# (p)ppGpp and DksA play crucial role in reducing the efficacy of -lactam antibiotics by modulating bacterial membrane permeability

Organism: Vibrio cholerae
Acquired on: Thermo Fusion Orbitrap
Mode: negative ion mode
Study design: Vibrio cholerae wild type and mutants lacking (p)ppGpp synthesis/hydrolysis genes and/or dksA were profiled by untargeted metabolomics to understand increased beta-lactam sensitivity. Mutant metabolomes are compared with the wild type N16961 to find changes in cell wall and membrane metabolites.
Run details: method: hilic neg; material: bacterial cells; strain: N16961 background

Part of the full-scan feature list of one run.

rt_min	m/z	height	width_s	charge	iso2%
1.35	172.0978	2.9e4	9	-	-
1.35	772.4541	2.6e4	9	1	-
1.35	760.4541	2.5e4	11	1	-
1.35	157.0505	1.8e4	12	-	-
1.35	511.3502	1.6e4	7	-	-
1.35	130.0872	1.3e4	28	-	-
1.35	161.0818	1.3e4	9	-	-
1.35	760.4095	9.8e3	9	-	-
1.35	758.4386	9.1e3	7	-	-
1.35	164.0716	9.1e3	27	-	-
1.35	112.0402	8.0e3	9	-	-
1.35	159.0662	7.7e3	14	-	-
1.38	232.9755	4.0e4	18	-	-
1.38	187.0248	3.6e4	11	-	-
1.38	328.2244	3.5e4	7	-	-
1.38	384.2506	3.5e4	7	-	-
1.38	600.3901	3.5e4	9	1	-
1.38	117.0556	2.9e4	12	-	-
1.38	736.4096	2.5e4	7	-	-
1.38	285.1822	1.9e4	11	-	-
1.38	462.2613	1.3e4	7	-	-
1.38	344.2193	1.2e4	7	-	-
1.38	158.0457	1.2e4	11	-	-
1.38	261.1281	1.2e4	16	-	-
1.38	114.0559	1.0e4	16	-	-
1.38	241.1195	1.0e4	18	-	-
1.38	185.0568	9.0e3	7	-	-
1.38	158.0821	8.1e3	14	-	-
1.38	900.5023	6.9e3	11	-	-
1.38	142.0508	6.3e3	21	-	-
1.38	158.1266	5.4e3	21	-	-
1.41	134.0471	3.7e4	23	-	-
1.41	201.0255	2.9e4	14	-	-
1.41	91.0035	1.8e4	21	-	-
1.41	271.1666	1.7e4	12	-	-
1.41	119.0168	1.3e4	25	-	-
1.41	208.0616	1.0e4	18	-	-
1.41	143.0349	9.5e3	16	-	-
1.41	233.1032	8.7e3	12	-	-
1.41	187.0098	7.2e3	9	-	-
1.41	108.0215	6.3e3	16	-	-
1.41	254.9681	5.3e3	9	-	-
1.44	157.9941	4.6e4	30	1	-
1.44	174.0230	4.2e4	14	-	-
1.44	133.0505	3.2e4	12	-	-
1.44	261.1377	2.6e4	9	-	-
1.44	202.9874	2.5e4	16	-	-
1.44	234.9759	2.5e4	18	-	-
1.44	356.1036	2.1e4	14	-	-
1.44	120.9277	1.9e4	11	-	-
1.44	958.5186	1.5e4	11	2	-
1.44	179.0381	1.5e4	23	-	-
1.44	160.9412	1.4e4	9	-	-
1.44	500.6582	1.4e4	14	-	-
1.44	112.9879	1.2e4	23	-	-
1.44	342.0880	1.1e4	11	-	-
1.44	401.2409	9.9e3	7	-	-
1.44	514.3249	9.8e3	11	-	-
1.44	93.0344	9.4e3	16	-	-
1.44	109.0406	9.0e3	37	-	-
1.44	171.9469	8.9e3	9	-	-
1.44	687.9808	8.8e3	18	-	-
1.44	163.8973	8.3e3	9	-	-
1.44	91.0300	7.8e3	18	-	-
1.44	88.0402	7.3e3	25	-	-
1.44	95.0249	6.4e3	20	-	-
1.44	312.7339	6.3e3	7	-	-
1.47	132.9463	4.7e4	21	-	-
1.47	118.9181	4.6e4	21	-	-
1.47	162.0784	3.8e4	11	-	-
1.47	340.1265	3.4e4	12	-	-
1.47	99.9256	2.9e4	20	-	-
1.47	229.9889	2.2e4	7	-	-
1.47	116.9723	1.9e4	18	-	-
1.47	294.1210	1.8e4	12	-	-
1.47	134.9433	1.6e4	23	-	-
1.47	296.0824	1.6e4	11	-	-
1.47	247.9558	1.6e4	7	-	-
1.47	102.9567	1.6e4	9	-	-
1.47	314.7311	1.2e4	7	-	-
1.47	674.4671	1.0e4	18	-	-
1.47	131.0348	1.0e4	16	-	-
1.47	290.8405	1.0e4	9	-	-
1.47	236.9714	9.9e3	16	-	-
1.47	106.0409	9.7e3	32	-	-
1.47	124.0402	9.1e3	14	-	-
1.47	150.0018	8.7e3	35	-	-
1.47	218.9598	8.1e3	11	-	-
1.47	114.0195	7.8e3	30	-	-
1.47	292.8377	7.3e3	7	-	-
1.47	116.0715	7.2e3	27	-	-
1.47	263.1348	6.7e3	7	-	-
1.47	227.0050	6.7e3	14	-	-
1.47	672.4558	6.5e3	14	-	-
1.47	280.8117	6.5e3	7	-	-
1.47	240.9524	6.4e3	7	-	-
1.50	155.0016	4.4e4	30	-	-
1.50	317.0992	3.5e4	12	-	-
1.50	135.9208	2.1e4	11	-	-
1.50	303.0836	1.6e4	9	-	-
